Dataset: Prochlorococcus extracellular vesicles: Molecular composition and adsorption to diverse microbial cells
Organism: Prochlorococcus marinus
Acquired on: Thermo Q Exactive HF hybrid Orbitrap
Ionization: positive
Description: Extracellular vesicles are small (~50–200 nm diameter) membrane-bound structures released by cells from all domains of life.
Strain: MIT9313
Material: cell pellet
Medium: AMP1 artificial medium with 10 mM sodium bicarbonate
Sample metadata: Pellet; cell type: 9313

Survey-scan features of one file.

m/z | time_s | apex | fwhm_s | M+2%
173.079 | 1344 | 1.5e5 | 11 | -
152.082 | 1345 | 3.6e5 | 301 | -
129.332 | 1345 | 3.2e5 | 13 | -
360.896 | 1345 | 2.6e5 | 18 | -
652.758 | 1345 | 2.5e5 | 13 | -
333.902 | 1345 | 2.0e5 | 14 | -
794.268 | 1345 | 1.7e5 | 5 | -
323.903 | 1345 | 9.1e4 | 7 | -
676.775 | 1346 | 5.6e5 | 40 | -
154.097 | 1346 | 3.5e5 | 270 | -
151.098 | 1346 | 3.3e5 | 300 | -
782.738 | 1346 | 3.1e5 | 22 | -
531.815 | 1346 | 1.9e5 | 7 | -
126.078 | 1346 | 1.7e5 | 10 | -
373.894 | 1347 | 1.1e5 | 12 | -
299.905 | 1347 | 8.9e4 | 8 | -
610.804 | 1348 | 3.7e5 | 22 | -
276.940 | 1348 | 2.9e5 | 18 | -
224.024 | 1348 | 2.8e5 | 12 | -
140.068 | 1348 | 1.9e5 | 10 | -
728.823 | 1348 | 1.9e5 | 22 | -
231.116 | 1348 | 1.1e5 | 4 | -
102.034 | 1348 | 8.4e4 | 6 | -
382.890 | 1349 | 4.6e5 | 35 | -
414.850 | 1349 | 3.6e5 | 19 | -
163.098 | 1349 | 3.0e5 | 283 | -
677.776 | 1349 | 2.2e5 | 12 | -
132.003 | 1349 | 1.8e5 | 14 | -
258.941 | 1349 | 1.0e5 | 12 | -
396.906 | 1349 | 1.0e5 | 6 | -
590.855 | 1350 | 2.5e5 | 12 | -
181.108 | 1350 | 8.7e4 | 10 | -
116.082 | 1351 | 3.0e5 | 4 | -
153.077 | 1351 | 2.3e5 | 8 | -
97.040 | 1351 | 1.7e5 | 4 | -
583.810 | 1351 | 1.2e5 | 5 | -
186.957 | 1351 | 7.1e5 | 40 | -
790.823 | 1351 | 2.8e5 | 21 | -
679.275 | 1351 | 2.3e5 | 6 | -
443.904 | 1352 | 5.9e5 | 37 | -
224.027 | 1352 | 3.4e5 | 5 | -
660.817 | 1352 | 2.6e5 | 16 | -
213.939 | 1352 | 2.2e5 | 15 | -
292.920 | 1352 | 2.1e5 | 10 | -
426.906 | 1352 | 2.0e5 | 10 | -
816.747 | 1352 | 1.0e5 | 4 | -
106.046 | 1353 | 5.0e5 | 7 | -
364.905 | 1353 | 3.7e5 | 17 | -
871.204 | 1353 | 2.7e5 | 4 | -
130.969 | 1353 | 2.1e5 | 22 | -
104.993 | 1353 | 1.2e5 | 8 | -
319.894 | 1353 | 1.1e5 | 12 | -
492.852 | 1354 | 4.5e5 | 20 | -
224.023 | 1354 | 3.2e5 | 12 | -
122.547 | 1354 | 3.0e5 | 4 | -
249.965 | 1354 | 3.0e5 | 23 | -
803.286 | 1354 | 2.5e5 | 10 | -
129.031 | 1354 | 1.3e5 | 18 | -
421.901 | 1355 | 5.6e5 | 32 | -
856.268 | 1355 | 3.7e5 | 12 | -
816.250 | 1355 | 3.4e5 | 5 | -
444.905 | 1355 | 2.8e5 | 20 | -
796.241 | 1355 | 2.3e5 | 20 | -
283.911 | 1355 | 9.1e4 | 13 | -
897.758 | 1356 | 6.8e5 | 27 | -
663.848 | 1356 | 6.7e5 | 22 | -
773.757 | 1356 | 6.1e5 | 22 | -
792.295 | 1356 | 4.4e5 | 13 | -
316.907 | 1356 | 3.7e5 | 24 | -
744.762 | 1356 | 2.3e5 | 8 | -
189.025 | 1356 | 1.0e5 | 13 | -
877.748 | 1357 | 8.2e5 | 23 | -
868.730 | 1357 | 7.9e5 | 18 | -
253.962 | 1357 | 7.7e5 | 39 | -
721.779 | 1357 | 5.5e5 | 30 | -
209.942 | 1357 | 5.1e5 | 36 | -
780.836 | 1357 | 4.3e5 | 28 | -
470.870 | 1357 | 4.1e5 | 12 | -
448.888 | 1357 | 4.0e5 | 24 | -
785.244 | 1357 | 2.3e5 | 12 | -
788.761 | 1357 | 1.3e5 | 15 | -
849.723 | 1357 | 1.3e5 | 7 | -
466.887 | 1358 | 7.4e5 | 35 | -
572.851 | 1358 | 6.4e5 | 37 | -
896.287 | 1358 | 5.9e5 | 22 | -
356.913 | 1358 | 5.2e5 | 23 | -
863.815 | 1358 | 5.1e5 | 30 | -
598.816 | 1358 | 4.3e5 | 13 | -
700.799 | 1358 | 3.7e5 | 8 | -
678.853 | 1358 | 3.3e5 | 25 | -
722.816 | 1358 | 2.9e5 | 6 | -
810.743 | 1358 | 2.7e5 | 11 | -
886.806 | 1358 | 1.9e5 | 5 | -
233.934 | 1358 | 1.1e5 | 13 | -
196.941 | 1359 | 5.3e5 | 32 | -
887.267 | 1359 | 2.1e5 | 11 | -
741.285 | 1359 | 2.0e5 | 9 | -
865.286 | 1359 | 6.8e5 | 24 | -
854.796 | 1359 | 5.4e5 | 13 | -
740.816 | 1359 | 4.8e5 | 19 | -
